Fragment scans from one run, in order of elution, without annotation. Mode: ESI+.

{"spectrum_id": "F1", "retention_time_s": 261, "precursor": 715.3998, "ms2": [[132.0990, 19], [156.0872, 16], [195.1064, 21], [213.1599, 15], [227.0694, 17], [229.1589, 77], [296.2140, 16], [327.2170, 15], [341.2050, 17], [365.2296, 16], [374.0092, 24], [383.2325, 100], [384.2298, 32], [410.7247, 17], [441.2471, 40], [443.2625, 20], [451.2238, 15], [473.2763, 16], [488.2516, 16], [530.2982, 16], [568.3727, 19], [576.3181, 16], [613.3709, 17], [639.4034, 19], [640.3909, 21], [643.2004, 22], [662.8493, 17], [685.3589, 18]]}

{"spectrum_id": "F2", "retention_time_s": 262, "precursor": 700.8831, "ms2": [[120.0832, 10], [155.0843, 34], [171.1512, 9], [183.1529, 16], [229.1556, 100], [269.1479, 14], [286.1742, 24], [302.1423, 11], [318.8515, 8], [337.2241, 15], [383.2287, 61], [384.2314, 12], [399.2035, 12], [402.2179, 8], [415.2134, 8], [427.2762, 13], [475.2008, 9], [532.2727, 12], [547.2942, 8], [564.2652, 13], [572.2775, 11], [586.3372, 9], [609.3001, 9], [611.3666, 20], [627.3511, 11], [635.3377, 9], [643.3283, 15], [644.0192, 34]]}

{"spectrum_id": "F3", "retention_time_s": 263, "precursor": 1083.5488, "ms2": [[127.0903, 11], [227.0953, 13], [244.1411, 15], [455.2642, 16], [488.2830, 13], [574.3104, 11], [577.3061, 13], [582.3521, 11], [600.7071, 20], [676.3943, 12], [764.3594, 15], [787.3726, 15], [817.2892, 13], [818.8756, 17], [819.3823, 12], [839.4205, 13], [855.9966, 16], [869.8425, 12], [921.4150, 15], [948.4764, 17], [987.9808, 14], [1012.0597, 12], [1042.5197, 14], [1046.4810, 13], [1055.5647, 16], [1064.5684, 17], [1079.3170, 12], [1083.5626, 100]]}

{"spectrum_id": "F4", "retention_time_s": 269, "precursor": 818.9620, "ms2": [[104.0554, 10], [183.1541, 8], [199.1137, 11], [211.1462, 9], [227.1027, 45], [229.1176, 9], [245.1380, 7], [310.1990, 8], [344.1832, 100], [345.1897, 15], [403.2246, 7], [455.2065, 8], [455.2658, 7], [466.2995, 7], [497.1074, 7], [509.2690, 7], [514.3220, 7], [583.3218, 30], [583.3849, 7], [611.3041, 8], [611.3605, 28], [612.3633, 11], [682.4107, 8], [710.4231, 48], [711.4301, 22], [712.4301, 11], [733.1606, 7], [795.1080, 8]]}

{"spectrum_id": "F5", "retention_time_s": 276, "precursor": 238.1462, "ms2": [[95.0760, 7], [98.9671, 6], [109.0688, 7], [121.0883, 7], [135.1036, 10], [136.1114, 5], [137.0285, 8], [148.0780, 12], [150.1300, 8], [174.0547, 5], [178.1225, 100], [179.1289, 17], [180.1723, 10], [190.9626, 9], [196.0909, 7]]}

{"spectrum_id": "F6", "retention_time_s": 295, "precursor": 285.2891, "ms2": [[97.1028, 8], [110.1077, 4], [122.1059, 8], [145.0502, 3], [164.1092, 6], [175.1133, 6], [183.1712, 11], [202.1681, 6], [213.9201, 6], [236.1116, 6], [240.2315, 100], [241.2366, 40], [269.1691, 6], [285.2898, 12]]}

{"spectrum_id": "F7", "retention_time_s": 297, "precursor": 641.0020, "ms2": [[117.9991, 25], [159.1078, 29], [178.0153, 36], [211.8973, 27], [263.2196, 35], [280.9830, 58], [316.9039, 47], [318.1573, 30], [323.2616, 100], [364.1736, 27], [409.1603, 45], [423.1496, 26], [434.8825, 37], [459.9862, 26], [475.3283, 40], [485.8756, 31], [498.9927, 45], [503.0563, 27], [516.9782, 49], [523.4391, 48], [542.6956, 31], [543.0914, 28], [553.8187, 27], [561.0604, 28], [562.0224, 28], [600.1248, 25], [602.0141, 66], [603.0453, 30]]}

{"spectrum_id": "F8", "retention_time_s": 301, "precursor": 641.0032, "ms2": [[98.9863, 32], [164.9624, 42], [232.9225, 36], [244.8667, 32], [250.9505, 30], [263.1123, 36], [280.8378, 32], [329.1232, 45], [396.7878, 32], [397.2280, 33], [409.1656, 58], [429.2543, 33], [452.1110, 37], [467.9578, 28], [473.1781, 27], [514.9716, 37], [516.0588, 45], [536.9583, 44], [551.0128, 28], [559.0430, 28], [563.0238, 32], [563.0712, 28], [582.0054, 41], [582.0383, 66], [585.9913, 31], [602.0261, 100], [602.9789, 28], [637.9732, 32]]}

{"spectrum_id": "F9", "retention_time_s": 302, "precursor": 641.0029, "ms2": [[224.9417, 26], [231.1577, 24], [277.1190, 18], [285.1455, 20], [290.9284, 22], [340.1893, 12], [353.1273, 19], [452.9947, 22], [470.2144, 12], [495.0059, 33], [510.1865, 15], [517.9465, 23], [534.9252, 11], [537.9989, 21], [562.0125, 13], [565.2156, 18], [569.1299, 20], [573.3250, 20], [574.4146, 14], [578.0659, 20], [585.0117, 21], [594.9708, 23], [599.9553, 19], [601.9658, 19], [602.0307, 100], [603.0309, 18], [622.0347, 15], [622.2311, 12]]}

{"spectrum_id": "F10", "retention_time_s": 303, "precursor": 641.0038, "ms2": [[113.9560, 41], [152.8840, 44], [257.1331, 27], [277.1529, 31], [294.8175, 31], [294.9821, 29], [325.0635, 25], [347.2080, 27], [387.0864, 37], [413.0087, 37], [417.1116, 28], [428.6527, 28], [431.0586, 31], [436.1972, 46], [520.0199, 28], [523.2763, 35], [553.1932, 33], [563.0042, 25], [565.0099, 47], [580.9080, 29], [590.3300, 27], [591.2532, 40], [600.9984, 36], [602.0181, 100], [603.9143, 27], [604.0200, 30], [637.9830, 29], [640.9998, 72]]}

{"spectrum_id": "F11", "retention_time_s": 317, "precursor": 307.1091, "ms2": [[120.0477, 7], [145.0985, 11], [218.0088, 8], [232.8270, 6], [246.0403, 9], [247.0835, 7], [251.1118, 4], [279.1103, 100], [280.1115, 25], [282.0674, 4], [286.8509, 7]]}

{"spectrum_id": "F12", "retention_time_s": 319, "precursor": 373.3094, "ms2": [[120.9757, 10], [143.0364, 12], [173.0158, 10], [175.0916, 9], [196.9017, 16], [214.0423, 10], [224.1123, 9], [228.9800, 9], [229.9018, 11], [244.9410, 14], [245.9343, 15], [254.1377, 11], [254.2475, 100], [254.9276, 6], [255.2496, 26], [256.2508, 8], [274.9373, 11], [278.9343, 13], [280.9688, 13], [285.0513, 13], [285.9449, 9], [290.9926, 9], [310.9910, 12], [355.9557, 11], [356.9642, 13]]}

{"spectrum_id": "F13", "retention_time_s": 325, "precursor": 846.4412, "ms2": [[105.0755, 3], [107.0907, 4], [117.9994, 5], [119.0409, 3], [119.0868, 41], [119.1407, 4], [129.0572, 5], [135.0801, 12], [151.0763, 3], [203.0244, 3], [227.0689, 5], [251.1516, 3], [281.1396, 9], [295.1191, 6], [313.2980, 4], [388.8668, 3], [391.1001, 4], [415.2112, 25], [415.2628, 5], [416.2137, 20], [432.2302, 5], [434.6802, 5], [437.1941, 100], [438.1872, 10], [622.0336, 6], [644.0152, 4], [654.2598, 3], [762.0358, 3]]}

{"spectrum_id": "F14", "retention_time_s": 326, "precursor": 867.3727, "ms2": [[152.8921, 8], [247.1288, 5], [255.0704, 5], [281.0930, 6], [295.1197, 6], [304.9562, 5], [364.9930, 7], [366.8417, 4], [421.2045, 4], [433.1995, 4], [437.2111, 14], [453.1716, 100], [454.1698, 35], [454.2746, 5], [455.1684, 17], [472.7079, 4], [481.1208, 5], [531.0166, 5], [607.8461, 5], [608.0101, 7], [622.0498, 4], [623.0523, 6], [659.0546, 5], [692.7737, 4], [697.9629, 5], [733.0510, 4], [739.3622, 5], [807.0719, 5]]}

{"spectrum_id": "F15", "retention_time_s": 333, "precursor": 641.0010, "ms2": [[133.0871, 33], [173.0923, 31], [183.1038, 37], [214.9092, 38], [312.2584, 29], [313.0077, 33], [343.0981, 21], [343.1371, 45], [351.9644, 43], [372.9920, 26], [377.0246, 23], [410.2434, 26], [445.9275, 29], [453.4080, 18], [455.9775, 28], [495.0753, 24], [520.0034, 37], [520.9350, 27], [541.9631, 52], [553.0088, 36], [561.0098, 18], [567.0182, 31], [601.7606, 18], [602.0179, 100], [603.2505, 23], [623.0462, 27], [639.3715, 27], [641.0006, 42]]}

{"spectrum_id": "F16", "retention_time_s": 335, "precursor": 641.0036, "ms2": [[157.0888, 37], [191.0719, 26], [213.1532, 27], [255.8983, 25], [289.1462, 23], [291.1329, 29], [292.9189, 24], [298.8863, 22], [332.8759, 30], [342.8494, 24], [437.1891, 22], [447.1648, 32], [477.0259, 30], [478.0078, 27], [490.9677, 32], [496.8820, 23], [506.7225, 32], [536.9827, 41], [537.0248, 20], [573.1495, 20], [599.2810, 29], [601.9570, 21], [602.0145, 100], [602.0502, 58], [619.9694, 30], [622.0258, 26], [624.9901, 20], [638.0036, 37]]}

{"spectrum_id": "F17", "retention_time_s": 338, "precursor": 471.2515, "ms2": [[98.0716, 3], [121.1004, 4], [136.9155, 4], [155.0090, 3], [164.0151, 4], [195.0053, 10], [290.9383, 3], [308.9507, 9], [311.2547, 33], [312.2584, 4], [346.9593, 4], [351.2621, 11], [364.9720, 5], [394.7574, 3], [413.2074, 14], [414.2108, 3], [429.1755, 15], [429.2848, 3], [430.1830, 6], [431.2160, 100], [432.2187, 8], [447.1145, 3], [447.1818, 60], [448.1833, 14], [449.1817, 3], [453.1823, 3], [466.1571, 4], [469.1949, 4]]}

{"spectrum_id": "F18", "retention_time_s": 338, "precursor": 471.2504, "ms2": [[111.0864, 6], [120.9674, 11], [121.0977, 10], [140.9216, 5], [145.9960, 6], [164.0074, 8], [195.0065, 17], [278.0889, 6], [290.9351, 4], [303.1509, 4], [308.9540, 8], [311.2578, 43], [333.2399, 6], [351.1628, 3], [364.9736, 5], [393.9901, 6], [413.1576, 6], [413.2118, 19], [414.0042, 3], [429.1609, 9], [430.9988, 6], [431.2187, 100], [432.2187, 6], [435.3465, 5], [436.3009, 4], [447.1833, 35], [466.2068, 4], [469.2086, 7]]}

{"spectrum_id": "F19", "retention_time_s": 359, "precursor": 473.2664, "ms2": [[120.9655, 5], [145.9979, 5], [176.9905, 5], [192.9564, 3], [195.0033, 8], [228.9801, 3], [257.2530, 2], [270.9267, 5], [270.9479, 3], [290.9353, 12], [308.9448, 10], [313.2142, 4], [313.2735, 34], [314.2774, 3], [315.2830, 2], [315.9659, 3], [346.9618, 4], [353.2619, 3], [357.9843, 2], [364.9729, 7], [415.2169, 17], [431.1831, 6], [432.1792, 3], [433.2312, 100], [434.2368, 5], [449.1981, 24], [450.2127, 3], [467.2075, 7]]}

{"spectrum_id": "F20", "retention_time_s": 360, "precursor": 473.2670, "ms2": [[109.1017, 3], [120.9661, 4], [121.0175, 3], [146.0021, 3], [164.0094, 3], [195.0056, 8], [228.9817, 5], [234.9105, 3], [246.9886, 3], [252.9051, 3], [257.2466, 5], [290.9232, 3], [308.9482, 9], [311.1629, 2], [313.2746, 41], [314.2768, 3], [315.2776, 3], [326.9575, 3], [331.2247, 3], [353.2764, 4], [364.9703, 6], [383.9920, 3], [415.2221, 11], [431.1928, 7], [433.2316, 100], [449.1957, 15], [450.2118, 3], [467.2062, 4]]}

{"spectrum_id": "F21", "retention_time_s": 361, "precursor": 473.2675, "ms2": [[95.0967, 5], [145.9966, 9], [168.9666, 6], [192.9561, 6], [195.0083, 15], [208.0581, 5], [210.9507, 5], [293.0629, 7], [313.2740, 14], [314.2607, 5], [323.1566, 5], [331.2308, 6], [347.9516, 6], [353.2669, 8], [375.1929, 8], [385.0890, 8], [387.9824, 5], [393.1694, 7], [393.2047, 4], [401.4907, 5], [411.1706, 5], [412.1724, 5], [415.2450, 6], [421.1887, 10], [432.2114, 6], [433.2292, 100], [448.8705, 5], [449.1933, 13]]}

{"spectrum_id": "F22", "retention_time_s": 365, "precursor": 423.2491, "ms2": [[112.9992, 95], [121.1031, 19], [135.1197, 21], [160.1275, 12], [167.0777, 6], [169.0245, 71], [173.0125, 11], [173.1303, 9], [181.1090, 18], [186.9619, 9], [187.0368, 11], [219.1961, 6], [233.0423, 8], [237.2219, 13], [239.0826, 7], [250.9425, 11], [311.2606, 100], [312.2544, 14], [313.2601, 7], [314.1666, 12], [331.2157, 7], [341.2643, 8], [359.0834, 5]]}

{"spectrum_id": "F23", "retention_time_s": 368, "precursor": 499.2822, "ms2": [[109.1011, 3], [111.1226, 3], [120.9664, 4], [176.9954, 5], [195.0037, 9], [241.1407, 4], [290.9307, 4], [308.9473, 4], [313.2686, 4], [339.2875, 17], [340.2872, 6], [357.2174, 2], [361.2704, 7], [379.2727, 3], [380.2720, 2], [398.9903, 3], [441.2324, 12], [448.2094, 2], [457.2019, 11], [458.2112, 6], [459.2475, 100], [460.2516, 4], [475.2140, 22], [476.2101, 10], [477.2285, 4], [479.2052, 5], [496.4344, 3], [499.2885, 2]]}

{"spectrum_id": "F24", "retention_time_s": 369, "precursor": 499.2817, "ms2": [[110.0725, 5], [176.9876, 5], [187.0255, 7], [194.9996, 9], [197.8627, 5], [251.1953, 4], [290.9414, 5], [307.2053, 8], [313.2557, 4], [314.2721, 4], [321.2060, 7], [339.2926, 27], [340.2924, 12], [379.2815, 4], [411.1742, 6], [429.1814, 6], [437.1816, 5], [441.2410, 23], [443.1842, 4], [447.2060, 5], [449.1756, 4], [455.1983, 4], [457.2157, 6], [459.2485, 100], [459.4146, 4], [460.2400, 7], [475.2126, 10], [476.2227, 4]]}

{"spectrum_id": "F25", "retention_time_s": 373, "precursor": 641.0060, "ms2": [[195.1174, 62], [299.1671, 53], [333.1202, 60], [345.0464, 49], [371.1498, 49], [410.7944, 54], [425.0443, 64], [461.2207, 94], [467.1936, 65], [477.2336, 47], [480.8095, 86], [506.2251, 51], [523.4805, 79], [524.2701, 100], [527.0181, 38], [531.9756, 81], [538.1530, 38], [541.0867, 36], [542.9316, 48], [550.8356, 49], [556.7014, 77], [562.1530, 43], [566.1369, 37], [581.9470, 63], [601.1000, 40], [601.1716, 43], [602.0130, 80], [640.9987, 39]]}

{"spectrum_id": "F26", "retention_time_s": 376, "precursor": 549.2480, "ms2": [[118.9151, 8], [128.9886, 8], [134.9510, 10], [136.9268, 7], [174.9456, 7], [190.9693, 7], [192.9573, 31], [210.9669, 9], [228.9750, 27], [257.1029, 7], [274.1872, 7], [277.1606, 12], [289.1920, 8], [296.1269, 9], [301.2944, 8], [322.2169, 7], [323.2285, 6], [336.0763, 8], [399.0314, 8], [401.1802, 11], [401.2574, 7], [457.2016, 100], [458.2052, 7], [459.2161, 8], [475.2125, 81], [476.2126, 38], [486.1945, 15], [493.2835, 7]]}

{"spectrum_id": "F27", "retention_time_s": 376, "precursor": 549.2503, "ms2": [[192.9576, 14], [208.9852, 17], [210.9740, 23], [214.0789, 11], [228.9837, 16], [256.9327, 17], [259.0258, 12], [285.0002, 27], [321.2049, 12], [339.2215, 23], [340.2278, 34], [401.1571, 10], [419.1741, 11], [440.9486, 13], [456.9493, 11], [457.1418, 11], [457.2045, 100], [457.3127, 11], [458.2252, 18], [465.9717, 16], [472.2385, 13], [475.1149, 13], [475.2152, 86], [476.2066, 47], [477.2142, 15], [492.3048, 10], [493.2112, 13], [495.2097, 16]]}

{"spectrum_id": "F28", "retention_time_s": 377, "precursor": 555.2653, "ms2": [[120.9047, 10], [135.0839, 9], [136.9330, 13], [198.9746, 75], [216.9840, 8], [265.2531, 12], [275.0001, 6], [312.0419, 9], [327.2318, 9], [328.9357, 4], [337.9416, 9], [360.2433, 5], [376.7916, 7], [406.0672, 10], [412.1103, 7], [427.0110, 8], [463.2196, 100], [464.2273, 11], [465.2129, 12], [473.3484, 35], [474.3381, 6], [474.3591, 8], [475.2077, 16], [475.3379, 9], [475.3881, 7], [555.2600, 26]]}

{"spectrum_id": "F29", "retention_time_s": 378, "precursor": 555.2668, "ms2": [[95.0150, 29], [198.9772, 47], [199.1324, 9], [216.9820, 14], [239.1335, 12], [277.0995, 14], [282.2108, 14], [287.0641, 12], [287.1221, 13], [371.2014, 18], [401.2735, 10], [415.6879, 11], [429.3109, 15], [436.1691, 12], [437.2043, 10], [457.1581, 10], [457.2145, 16], [458.7964, 10], [463.1596, 15], [463.2171, 100], [464.2238, 19], [473.3329, 30], [475.2324, 27], [476.0684, 16], [508.2919, 14], [537.2652, 10], [537.3018, 13], [555.2639, 13]]}

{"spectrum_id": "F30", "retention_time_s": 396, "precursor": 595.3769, "ms2": [[111.1151, 9], [123.9923, 5], [153.0054, 6], [204.8873, 4], [217.9824, 5], [247.2133, 7], [287.1441, 5], [303.1770, 10], [353.2642, 5], [394.1516, 5], [397.1678, 3], [459.7335, 6], [465.1036, 5], [469.1622, 5], [469.2201, 5], [474.9565, 2], [482.2309, 7], [506.1684, 6], [509.2585, 6], [514.9932, 5], [525.1682, 8], [563.7239, 6], [579.0678, 5], [593.3723, 8], [595.3796, 100]]}

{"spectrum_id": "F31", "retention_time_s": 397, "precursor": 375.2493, "ms2": [[151.1468, 10], [206.8711, 13], [233.8511, 8], [234.8773, 10], [249.1051, 22], [250.1044, 9], [258.8798, 7], [277.1013, 7], [295.1775, 6], [313.2007, 9], [375.2466, 100]]}

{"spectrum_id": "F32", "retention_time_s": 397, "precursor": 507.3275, "ms2": [[111.0402, 5], [117.0582, 4], [136.9999, 6], [144.9825, 6], [156.0099, 5], [168.9439, 5], [170.0838, 4], [171.0707, 13], [184.0982, 5], [186.0884, 4], [192.9604, 5], [200.1022, 5], [204.9778, 4], [206.9673, 4], [217.0855, 4], [259.0990, 6], [320.1591, 5], [331.2233, 5], [402.7817, 5], [407.1909, 9], [407.8224, 4], [418.1727, 3], [422.8218, 5], [445.3718, 5], [450.1999, 5], [467.2198, 7], [505.4008, 5], [507.3317, 100]]}

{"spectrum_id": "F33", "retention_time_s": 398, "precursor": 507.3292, "ms2": [[168.9554, 25], [209.1114, 9], [227.1304, 6], [250.9994, 6], [255.1393, 7], [345.2315, 6], [352.7822, 3], [367.2815, 4], [371.9443, 6], [404.2097, 9], [421.2092, 8], [437.1885, 5], [445.8013, 9], [449.1993, 5], [449.2756, 4], [451.2091, 9], [505.3302, 6], [507.3264, 100]]}

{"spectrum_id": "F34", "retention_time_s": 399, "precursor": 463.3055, "ms2": [[107.9810, 7], [136.9282, 7], [150.9537, 4], [156.0793, 12], [165.1059, 4], [175.0015, 5], [204.9759, 5], [211.1465, 5], [223.0638, 6], [224.9823, 5], [226.8341, 5], [237.8413, 5], [303.1136, 7], [315.0333, 4], [316.6727, 2], [327.1601, 5], [337.1660, 4], [339.1583, 4], [377.1245, 5], [381.1700, 5], [399.3040, 5], [463.3007, 100]]}

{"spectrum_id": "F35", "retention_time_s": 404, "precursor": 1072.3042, "ms2": [[335.1514, 11], [466.8632, 6], [473.2665, 6], [489.2141, 10], [495.2397, 19], [523.4788, 10], [524.2419, 7], [530.8785, 5], [584.9199, 3], [621.9453, 4], [622.0227, 100], [623.0253, 13], [625.0511, 8], [660.2406, 4], [685.0986, 5], [705.2539, 8], [710.2798, 4], [744.2477, 5], [925.3890, 4], [927.1526, 6], [963.0582, 7], [982.5588, 4], [984.0249, 6], [999.4504, 4]]}

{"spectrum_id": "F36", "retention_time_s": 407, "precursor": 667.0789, "ms2": [[140.9592, 4], [249.1308, 4], [271.1572, 3], [272.8676, 3], [283.2684, 5], [307.9587, 4], [308.0042, 4], [332.8585, 3], [384.1671, 3], [415.9709, 4], [418.2815, 3], [420.2309, 4], [433.1282, 3], [455.9832, 3], [491.0441, 3], [495.2296, 4], [539.9286, 3], [540.0048, 15], [540.1186, 5], [541.0544, 3], [558.0143, 4], [622.0276, 100], [622.1163, 5], [622.9304, 3], [623.0369, 13], [624.0483, 5], [625.0740, 3], [665.2853, 3]]}

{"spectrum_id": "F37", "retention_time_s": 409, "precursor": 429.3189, "ms2": [[138.9876, 9], [142.9420, 11], [196.0733, 9], [247.0159, 9], [250.7355, 6], [275.1976, 10], [309.1739, 6], [311.2939, 8], [320.1495, 6], [324.3177, 6], [326.9745, 8], [335.1826, 9], [429.3188, 100]]}

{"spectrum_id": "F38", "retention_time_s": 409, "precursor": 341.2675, "ms2": [[105.0694, 95], [200.1220, 33], [273.9474, 100], [322.0042, 35], [323.2345, 60]]}

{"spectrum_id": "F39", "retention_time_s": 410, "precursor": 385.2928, "ms2": [[101.0520, 9], [121.0656, 6], [186.9602, 4], [192.8964, 9], [203.1003, 15], [272.9218, 6], [297.2793, 4], [323.0017, 4], [383.2168, 3], [385.2932, 100]]}

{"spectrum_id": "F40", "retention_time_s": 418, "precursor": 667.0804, "ms2": [[158.9666, 4], [164.9339, 6], [278.2897, 5], [286.2477, 4], [299.0658, 4], [303.8123, 5], [306.9195, 4], [341.2231, 4], [369.2556, 4], [393.8140, 3], [431.1463, 4], [475.9980, 5], [540.0056, 17], [540.0740, 6], [549.1174, 5], [555.2732, 4], [555.3465, 4], [558.0211, 6], [558.9966, 4], [621.9070, 5], [622.0277, 100], [622.0988, 7], [623.0374, 17], [624.0602, 6], [663.4532, 16], [664.4865, 8], [665.3479, 4], [665.3827, 5]]}

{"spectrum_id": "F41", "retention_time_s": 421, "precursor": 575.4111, "ms2": [[110.0713, 10], [139.0349, 7], [164.1454, 9], [211.1486, 5], [233.1929, 7], [239.1392, 6], [253.9395, 7], [291.1780, 5], [308.9381, 3], [335.1411, 6], [338.7863, 10], [348.1384, 8], [362.7298, 4], [413.1116, 5], [428.2056, 5], [469.0836, 6], [479.4029, 8], [527.4711, 5], [573.3498, 4], [575.4108, 100]]}

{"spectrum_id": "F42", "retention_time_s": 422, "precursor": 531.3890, "ms2": [[99.0772, 10], [107.9638, 9], [168.1765, 14], [176.8865, 7], [176.9208, 8], [195.0110, 10], [229.1647, 12], [245.0901, 10], [260.9623, 5], [267.0563, 8], [269.0264, 9], [295.1367, 11], [315.1438, 8], [357.0649, 7], [377.7926, 9], [435.3165, 9], [437.2060, 11], [459.1355, 5], [513.3609, 9], [529.3777, 9], [531.3865, 100]]}

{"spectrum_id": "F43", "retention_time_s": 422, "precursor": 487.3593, "ms2": [[105.0678, 13], [133.1017, 52], [150.8937, 10], [172.1180, 8], [178.9873, 7], [196.1196, 12], [206.0837, 7], [305.1602, 8], [306.7516, 11], [315.1884, 9], [315.2749, 7], [319.1003, 9], [321.3838, 7], [324.9659, 12], [469.2235, 7], [481.1328, 11], [487.3575, 100]]}

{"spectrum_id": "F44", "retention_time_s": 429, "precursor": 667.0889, "ms2": [[98.9201, 6], [157.1315, 11], [228.7583, 8], [263.0837, 5], [273.1697, 5], [285.9510, 5], [293.2406, 5], [299.1999, 8], [311.2672, 7], [314.8491, 7], [391.7346, 7], [403.0072, 7], [406.9057, 6], [421.0916, 6], [440.2495, 11], [455.9868, 8], [457.9695, 5], [459.1823, 8], [534.5569, 8], [564.6105, 5], [607.0009, 7], [621.7915, 6], [622.0245, 100], [622.3024, 8], [622.9064, 8], [623.0267, 19], [642.2614, 6], [647.0365, 7]]}

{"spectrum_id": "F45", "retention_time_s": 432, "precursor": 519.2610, "ms2": [[119.0850, 8], [164.9908, 7], [185.0808, 8], [219.1761, 11], [242.8878, 6], [262.9802, 5], [307.1055, 8], [326.0340, 8], [363.1727, 12], [393.9756, 3], [405.1570, 5], [423.9836, 5], [425.6522, 9], [496.1756, 4], [516.2874, 9], [517.0679, 4], [519.2588, 100]]}

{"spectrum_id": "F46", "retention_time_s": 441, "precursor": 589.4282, "ms2": [[191.0343, 16], [208.0946, 12], [215.1443, 17], [228.0678, 13], [247.1158, 14], [258.8380, 13], [270.2672, 6], [272.9698, 12], [292.0160, 12], [299.1704, 22], [299.1961, 15], [309.8942, 5], [311.0033, 14], [315.0339, 7], [357.1534, 13], [393.9604, 14], [492.1953, 15], [530.2939, 12], [558.0211, 9], [587.5635, 6], [589.4303, 100]]}

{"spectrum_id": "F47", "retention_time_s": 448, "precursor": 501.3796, "ms2": [[97.0594, 8], [157.0293, 11], [212.1308, 10], [233.1271, 9], [283.2650, 7], [327.1879, 5], [335.2286, 9], [339.2834, 6], [363.1838, 6], [373.2306, 10], [385.2575, 7], [457.3218, 8], [460.2465, 6], [498.5510, 6], [501.3756, 100]]}

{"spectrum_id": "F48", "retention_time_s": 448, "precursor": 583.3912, "ms2": [[158.0224, 12], [161.0840, 20], [185.0408, 14], [204.0569, 8], [255.0588, 12], [257.1508, 7], [265.9492, 12], [313.2833, 11], [328.1736, 8], [339.2364, 9], [414.9742, 11], [430.2731, 7], [447.2839, 10], [457.3328, 15], [458.9806, 9], [463.1550, 13], [463.2200, 7], [498.2648, 13], [500.2947, 14], [540.2180, 10], [540.4233, 6], [546.3829, 7], [552.3228, 9], [555.8981, 11], [563.3746, 7], [580.4193, 11], [581.3751, 14], [583.3882, 100]]}

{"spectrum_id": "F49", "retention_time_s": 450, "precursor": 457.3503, "ms2": [[148.1205, 16], [153.0023, 14], [173.0787, 14], [175.0269, 11], [181.9434, 11], [214.0051, 6], [227.9894, 13], [248.9776, 6], [270.9519, 13], [314.2780, 11], [339.2961, 12], [343.0155, 5], [343.0350, 6], [409.3419, 10], [437.1887, 10], [457.3446, 100]]}

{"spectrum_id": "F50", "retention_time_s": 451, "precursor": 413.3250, "ms2": [[127.0173, 6], [243.0846, 6], [266.0585, 12], [307.9221, 7], [411.1995, 5], [413.3224, 100]]}

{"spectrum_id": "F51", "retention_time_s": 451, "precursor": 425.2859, "ms2": [[140.0620, 14], [213.0471, 9], [270.9849, 8], [325.2090, 9], [334.1330, 12], [366.1013, 8], [384.9350, 10], [386.1765, 6], [408.2082, 6], [425.2878, 100]]}

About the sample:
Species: Vibrio mediterranei
Instrument: maXis
Study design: Oculina patagonica corals and the pathogens Vibrio mediterranei and Vibrio coralliilyticus were studied alone and together, in petri-dish cultures and in coral experiments at 20 and 28 °C. Corals were uninfected, infected, or exposed to vibrios enclosed in dialysis membranes. The aim was to see how Vibrio competition changes coral metabolomes.
Material: bacterial culture
Setting: 28 °C
Treatment: monoculture
Method: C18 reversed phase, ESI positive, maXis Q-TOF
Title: Metabolomes from O. patagonica - V. mediterranei - V. coralliilyticus co-cultures
